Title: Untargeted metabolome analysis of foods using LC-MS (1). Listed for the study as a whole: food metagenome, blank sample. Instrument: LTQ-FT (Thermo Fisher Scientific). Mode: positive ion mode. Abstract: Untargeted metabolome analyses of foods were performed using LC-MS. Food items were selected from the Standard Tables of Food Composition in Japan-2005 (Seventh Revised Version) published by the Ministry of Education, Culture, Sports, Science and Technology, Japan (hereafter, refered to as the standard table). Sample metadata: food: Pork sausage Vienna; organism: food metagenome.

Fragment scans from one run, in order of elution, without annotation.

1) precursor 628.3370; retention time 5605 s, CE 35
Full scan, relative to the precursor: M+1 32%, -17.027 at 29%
610.6993	100
586.5093	89
477.3704	83
611.3953	68
543.3610	62
557.4184	50
364.2513	36
457.4192	34
429.2966	31
519.7715	29
394.3314	28
550.1049	27
287.1133	26
230.1204	26
421.2212	26
596.9119	23
569.3741	22
479.4463	20

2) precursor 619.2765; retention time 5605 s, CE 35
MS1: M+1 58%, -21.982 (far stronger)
334.2078	100
308.1484	78
335.2374	10
471.4293	7
600.5318	3
598.4572	3
552.6747	3
545.1432	3
574.3847	2
309.1957	2
557.9257	2
534.1632	2
546.2371	2
533.2280	2
511.9857	2
589.5699	2

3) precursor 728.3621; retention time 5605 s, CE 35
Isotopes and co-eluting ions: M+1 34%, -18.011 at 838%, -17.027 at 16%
643.2756	100
597.4138	94
615.4605	94
713.4788	81
500.1887	79
595.1773	67
710.3770	65
477.1874	58
698.8582	56
379.3288	52
577.3558	51
709.5984	47
391.3560	43
702.5081	42
620.3525	40
691.4037	38
457.1658	34
328.2795	29

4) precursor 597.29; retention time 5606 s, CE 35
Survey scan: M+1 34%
512.1814	100

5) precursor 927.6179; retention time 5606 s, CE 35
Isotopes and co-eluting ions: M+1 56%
464.4144	100
446.3180	19
712.7479	6
883.5254	4
478.2148	4
421.0510	3
643.3939	3
909.4518	3
292.3396	3
390.2971	3
785.0793	3

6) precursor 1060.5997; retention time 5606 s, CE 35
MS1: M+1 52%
361.6015	100
336.5655	70
358.7900	14
743.7778	13
846.7137	11

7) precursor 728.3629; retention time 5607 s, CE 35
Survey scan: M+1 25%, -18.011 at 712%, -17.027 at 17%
597.2837	100
712.9368	60
709.6609	52
615.4799	42
301.2845	38
372.3875	33
710.6357	32
395.2932	31
614.5322	31
629.8126	30
437.4401	24
637.6727	24
496.4069	22
665.3671	21
537.1271	18
581.3891	18
695.4432	16
513.5005	15

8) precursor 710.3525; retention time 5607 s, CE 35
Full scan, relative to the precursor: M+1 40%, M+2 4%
598.3156	100
599.2760	98
513.2365	73
597.6453	43
514.2700	40
512.1938	11
627.4430	4
447.7234	4
694.4558	2
639.2073	2

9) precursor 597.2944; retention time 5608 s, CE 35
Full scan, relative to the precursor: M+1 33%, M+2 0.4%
512.2227	100

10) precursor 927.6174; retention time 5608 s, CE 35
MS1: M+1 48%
464.3275	100
446.3052	14
712.5181	4
866.5565	2

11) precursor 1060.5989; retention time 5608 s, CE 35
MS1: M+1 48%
637.4761	100
694.1400	47
962.7915	36
307.7873	22
520.5165	15
1028.9600	13

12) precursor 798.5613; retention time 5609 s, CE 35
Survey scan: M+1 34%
780.4759	100
427.2904	12
362.9164	7
724.5269	5
604.2267	5
776.2599	5
575.6680	5
753.3823	4
524.5992	4
685.4088	4
464.3966	2

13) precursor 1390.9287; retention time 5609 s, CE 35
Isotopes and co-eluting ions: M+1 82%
831.4540	100
516.8256	67
883.0570	64
1222.7139	56
705.4766	54
750.2501	18

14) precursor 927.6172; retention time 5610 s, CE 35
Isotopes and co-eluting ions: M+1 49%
464.3181	100
446.4471	13
712.6255	3
883.2725	2
507.5638	2
699.6304	2

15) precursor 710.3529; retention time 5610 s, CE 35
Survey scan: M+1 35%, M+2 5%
597.1491	100
512.3648	65

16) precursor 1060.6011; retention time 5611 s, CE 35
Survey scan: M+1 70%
803.4900	100
1043.1328	28
728.3243	25
780.1959	24
640.2704	7
475.1446	6

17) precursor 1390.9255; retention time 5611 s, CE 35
1228.6765	100
1097.7063	94
1372.3599	41
633.2562	32
1063.8545	24
1346.5237	14
535.3595	14
554.4576	11
882.3695	7
424.9507	6

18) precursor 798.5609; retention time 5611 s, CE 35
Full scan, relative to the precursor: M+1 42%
780.5089	100
738.1829	9
785.4634	8
707.9450	5
349.2246	5
519.3594	4
654.4378	4
616.3585	4
755.1207	4
521.2328	4
518.5259	3
597.5969	3
407.2638	3
512.6021	3
686.4680	3
656.9861	2
608.8187	2

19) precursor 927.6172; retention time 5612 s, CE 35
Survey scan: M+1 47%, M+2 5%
464.5222	100
465.3857	91
713.5765	84
447.4009	29
649.4088	26
551.9340	18
867.3746	15
286.0176	10
911.5762	10
551.1056	7
769.6367	3
549.2295	2

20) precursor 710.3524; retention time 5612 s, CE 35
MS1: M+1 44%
597.2313	100
512.2690	59

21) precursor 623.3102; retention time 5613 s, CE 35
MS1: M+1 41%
538.2703	100
312.1683	22
510.2326	12
364.2813	11
453.2253	10
227.0784	10
286.1389	7
475.3867	6
390.3087	5
425.2606	5
260.2538	4
416.3017	3
520.3298	3
494.3689	2

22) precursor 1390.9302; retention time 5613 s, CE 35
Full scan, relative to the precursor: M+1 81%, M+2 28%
1362.8599	100
961.9918	79
469.9018	64
1091.1119	47

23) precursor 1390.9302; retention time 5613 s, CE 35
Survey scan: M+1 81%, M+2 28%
1093.1082	100
429.7885	50

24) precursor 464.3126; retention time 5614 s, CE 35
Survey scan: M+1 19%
446.4172	100
310.3782	30

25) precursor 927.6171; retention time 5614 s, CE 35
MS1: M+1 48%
464.4521	100
465.5422	54
446.4521	18
888.3903	18
385.9374	16
897.1423	13
447.2723	11
747.8011	9
514.6008	9
624.2195	8
910.8715	7

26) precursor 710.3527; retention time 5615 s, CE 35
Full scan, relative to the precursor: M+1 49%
597.1388	100
512.2556	57

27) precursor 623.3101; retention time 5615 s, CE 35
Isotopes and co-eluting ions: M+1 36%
538.3000	100
312.3033	26
510.3148	19
364.2542	13
227.1716	12
453.1963	10
286.3177	8
475.3352	6
425.3210	5
390.3336	5
494.3902	3
416.3443	3
270.1154	3
260.1462	3
362.2803	3
520.4236	2
279.1076	2

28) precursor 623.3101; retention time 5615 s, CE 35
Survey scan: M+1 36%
538.2810	100
539.3146	39
312.2571	30
510.2139	16
227.0493	14
364.2429	11
313.2302	10
453.2532	10
286.2233	8
511.3683	6
390.1163	5
475.3987	5
454.2187	4
494.3743	4
501.4279	4
425.1965	4
277.0803	3
416.2740	3

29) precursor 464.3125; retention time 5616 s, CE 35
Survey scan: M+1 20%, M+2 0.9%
446.3379	100
310.3593	29
292.3632	4

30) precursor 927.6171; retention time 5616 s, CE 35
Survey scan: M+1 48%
464.2415	100
465.3122	69
446.4498	25
832.3691	21
775.0452	17
764.3932	13
911.4532	10
892.5952	10
447.6533	9
783.4713	7
713.6716	7
544.6600	7
762.2426	6
311.2968	5
761.6063	4
729.2935	4
438.3564	4
520.1226	4

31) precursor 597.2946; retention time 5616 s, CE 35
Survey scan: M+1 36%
512.2363	100
513.2546	45

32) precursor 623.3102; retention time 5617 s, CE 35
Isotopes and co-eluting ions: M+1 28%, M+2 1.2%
538.2960	100
312.1934	24
510.3138	19
286.1713	11
453.2045	10
227.0524	9
475.0964	8
390.2728	7
425.1752	6
364.2245	5
260.2300	4
605.3224	4
362.3233	3
416.3583	3
494.2888	2

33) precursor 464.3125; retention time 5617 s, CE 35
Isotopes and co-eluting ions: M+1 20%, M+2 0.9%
447.3174	100
448.3413	46

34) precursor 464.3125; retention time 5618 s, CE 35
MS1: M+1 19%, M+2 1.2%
446.3326	100
310.3773	29
292.4255	4

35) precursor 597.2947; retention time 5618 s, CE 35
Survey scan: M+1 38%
512.1797	100
513.2589	28
449.2596	3

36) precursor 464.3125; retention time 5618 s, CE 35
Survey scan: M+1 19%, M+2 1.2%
447.3194	100
448.3209	49

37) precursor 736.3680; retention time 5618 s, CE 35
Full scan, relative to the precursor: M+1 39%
623.2969	100

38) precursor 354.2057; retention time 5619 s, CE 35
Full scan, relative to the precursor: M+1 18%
232.1181	100
215.2083	66
255.1461	41
283.1658	33
265.2365	19
134.9850	13
313.2693	13
218.2210	8
149.0976	7
339.1471	6
331.2508	5
337.3529	3
227.1238	3
323.2280	3
185.0349	3
312.2195	3
172.9686	3
335.1664	2

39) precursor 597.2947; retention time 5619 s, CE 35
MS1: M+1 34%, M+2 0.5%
512.1796	100
513.2216	55
449.2291	5
427.2097	3
450.2985	3
484.3015	3
312.2485	2

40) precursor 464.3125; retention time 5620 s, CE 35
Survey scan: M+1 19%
447.3000	100
448.3371	81
311.3763	27
310.3768	11

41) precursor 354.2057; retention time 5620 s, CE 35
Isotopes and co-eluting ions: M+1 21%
232.1410	100
255.1268	49
215.0408	47
283.1075	32
135.0537	18
265.2688	12
313.3475	10
148.9520	6
339.1320	6
218.2210	6
337.0546	4
185.1167	3
252.9336	2
336.2130	2
140.0426	2

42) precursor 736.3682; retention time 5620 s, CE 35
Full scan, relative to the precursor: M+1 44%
623.2754	100

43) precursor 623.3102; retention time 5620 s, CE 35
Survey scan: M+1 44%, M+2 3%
538.2748	100
539.3534	43
312.1928	31
510.2572	22
364.2502	19
227.0105	15
453.1383	15
390.2345	8
475.3578	8
286.2254	7
425.3171	6
511.3841	6
365.3862	6
313.2347	4
454.3181	4
260.1999	4
494.3884	3
279.2455	3

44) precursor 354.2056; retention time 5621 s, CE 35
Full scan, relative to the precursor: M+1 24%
232.2064	100
215.0614	47
255.1905	39
283.2242	27
135.0464	18
265.2809	13
313.1494	10
218.1668	3
149.0437	3
323.3515	3
339.2705	2
336.3253	2
173.0011	2
184.9962	2

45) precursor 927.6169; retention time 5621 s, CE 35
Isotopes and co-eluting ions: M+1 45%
850.1598	100
464.8174	86
311.3413	81
312.1768	73
596.2347	64
897.5970	59
650.4707	47
729.4609	42
447.2898	41
911.7170	37
767.6353	35
824.4576	32
293.0882	28
899.2128	18

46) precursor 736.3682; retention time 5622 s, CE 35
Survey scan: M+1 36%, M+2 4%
623.3789	100
538.6282	3

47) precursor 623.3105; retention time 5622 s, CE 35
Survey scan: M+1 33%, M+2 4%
538.3298	100
539.3469	52
312.3754	26
510.3585	21
364.1754	16
227.0732	13
454.2764	12
453.3700	12
286.1989	11
511.2953	8
425.4008	6
390.3599	6
365.4119	5
251.2160	5
520.3421	5
313.2090	4
475.4575	4
311.7188	4

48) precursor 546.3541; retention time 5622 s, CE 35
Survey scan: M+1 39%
528.4697	100
184.0235	61
527.8311	8
529.3286	2

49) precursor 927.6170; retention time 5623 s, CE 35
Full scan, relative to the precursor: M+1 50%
447.5107	100
911.8520	81
466.2938	57
465.3125	36
464.2908	30
446.3920	26
714.2875	22
448.3680	16
865.7498	13
627.3160	11
726.7373	10
856.8008	6
479.1311	6
300.9289	5
587.8784	5
398.0526	2

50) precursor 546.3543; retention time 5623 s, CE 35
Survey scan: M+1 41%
528.4633	100
183.9971	64
527.8302	11

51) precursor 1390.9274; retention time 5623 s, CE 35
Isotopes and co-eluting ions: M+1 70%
908.4015	100
459.1953	35
775.7357	29
502.3767	24

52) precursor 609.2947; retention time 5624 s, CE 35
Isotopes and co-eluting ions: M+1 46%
538.3121	100
524.2961	33
298.3552	6
312.1465	4
227.0746	3
510.2046	3
390.1921	2

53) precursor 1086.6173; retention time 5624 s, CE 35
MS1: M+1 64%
623.3970	100
464.3485	18
659.3362	10
409.0128	5
921.8604	4
420.4738	4
496.3690	3
510.1801	3
312.1813	3

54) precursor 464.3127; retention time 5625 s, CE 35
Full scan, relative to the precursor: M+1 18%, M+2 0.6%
447.3504	100
446.4936	47
310.3392	17
293.3322	4

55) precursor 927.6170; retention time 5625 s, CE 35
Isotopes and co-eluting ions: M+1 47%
464.2641	100
465.3648	91
712.7469	35
856.0257	31
487.2185	30
713.8260	25
448.5070	24
526.2066	22
466.3288	17
714.4634	14
659.4726	14
808.7425	12
466.9320	12
446.4350	11
445.5306	10
735.7934	6
653.3173	4
405.4030	3

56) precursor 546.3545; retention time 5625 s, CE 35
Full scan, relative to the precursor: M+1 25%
528.4417	100
184.0750	65

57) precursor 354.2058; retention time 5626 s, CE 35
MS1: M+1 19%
232.1433	100
203.1604	90
215.1310	62
233.1560	50
255.2237	38
283.1425	30
216.1346	29
256.1544	24
134.9412	22
231.1030	15
171.1699	14
313.3183	12
284.1738	12
266.1981	10
179.0235	10
337.4172	8
191.0765	8
165.1007	7

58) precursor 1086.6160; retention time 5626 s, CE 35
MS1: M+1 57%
623.4144	100
496.5189	15
538.1490	6
1052.8298	5
1050.2902	5
1069.3813	5
464.3319	4
888.3912	4
1052.2278	3
453.4797	3
789.1989	3
446.3084	2

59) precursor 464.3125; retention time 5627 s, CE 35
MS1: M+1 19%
447.3424	100
446.3479	51
311.3434	30
310.3746	18

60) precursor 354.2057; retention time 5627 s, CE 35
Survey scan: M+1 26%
203.1296	100
233.2591	57
256.2004	35
215.0447	29
232.1384	29
216.1544	24
255.1810	19
188.0542	19
231.0214	15
135.0723	14
283.2251	13
337.1654	12
284.1173	10
323.2002	9
190.9947	9
178.9786	8
266.1004	7
325.3174	6

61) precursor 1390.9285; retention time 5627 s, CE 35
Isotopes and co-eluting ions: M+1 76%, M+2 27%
1236.3354	100
1238.0239	52
423.5085	10

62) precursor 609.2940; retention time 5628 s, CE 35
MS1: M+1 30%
538.2204	100
524.2201	32
312.2208	5
226.9184	4
298.2620	4

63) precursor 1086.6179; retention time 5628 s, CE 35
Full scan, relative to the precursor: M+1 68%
623.3124	100
496.5757	10
464.4492	10
576.7672	8
420.4106	8
416.2709	6
938.3737	5
435.4460	5
483.9832	5
715.4247	5
973.6127	5
497.4490	4
538.2484	4
1001.2115	4
953.6696	4
1067.7533	4
1068.7313	4
385.3776	3

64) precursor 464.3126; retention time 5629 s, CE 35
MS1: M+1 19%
446.4022	100
447.3425	75
311.3718	20
293.3575	3

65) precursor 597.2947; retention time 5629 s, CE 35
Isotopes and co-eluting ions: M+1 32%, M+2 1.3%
512.3501	100
449.2524	56
251.1821	16
484.3119	8
511.6843	6
427.2431	5
286.2875	3
399.3459	3
364.0536	2

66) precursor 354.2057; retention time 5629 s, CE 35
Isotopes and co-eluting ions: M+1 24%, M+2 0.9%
232.2180	100
203.0326	65
215.0539	61
255.1593	38
233.2556	34
283.1887	29
135.0000	20
256.1518	16
265.1965	13
284.0846	12
216.2188	12
191.0854	11
179.0423	8
231.0636	8
337.2090	7
171.0761	7
266.2631	5
313.2776	5

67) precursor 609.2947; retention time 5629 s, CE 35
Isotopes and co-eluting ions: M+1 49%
538.2480	100
524.2110	34
227.1119	7
298.1957	6
312.1834	5
461.1661	3
496.4359	2

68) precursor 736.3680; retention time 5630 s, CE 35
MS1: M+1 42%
624.4041	100
623.2975	15

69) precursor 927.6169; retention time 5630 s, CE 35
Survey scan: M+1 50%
464.3150	100
446.2902	20
712.6322	3

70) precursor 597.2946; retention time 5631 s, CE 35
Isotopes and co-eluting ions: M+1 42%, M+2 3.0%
512.2689	100
449.2831	82
251.2743	22
484.2746	5
399.2071	4
286.2289	3
427.0878	3
347.1778	3
364.2689	2
312.3054	2

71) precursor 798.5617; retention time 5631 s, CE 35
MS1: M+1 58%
780.4415	100
737.1541	5
529.3813	4
701.7243	4
755.0649	3
754.3462	3
478.4785	2
615.6589	2

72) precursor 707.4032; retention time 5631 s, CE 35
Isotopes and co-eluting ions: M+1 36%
464.2921	100
354.2790	66
446.4344	19
320.0946	15
502.9701	12
675.1434	9
679.9622	8
675.7733	8
526.4624	7
534.6050	6
619.2253	6
672.1754	6
525.5009	6
392.1636	5
638.1574	5
604.2826	5
623.2705	5
302.9406	5

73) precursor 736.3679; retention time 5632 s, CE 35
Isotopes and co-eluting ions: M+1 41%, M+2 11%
624.3858	100
623.5757	26

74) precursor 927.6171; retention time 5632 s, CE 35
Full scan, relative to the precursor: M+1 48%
464.3193	100
446.4103	20
310.2238	7
292.2606	3
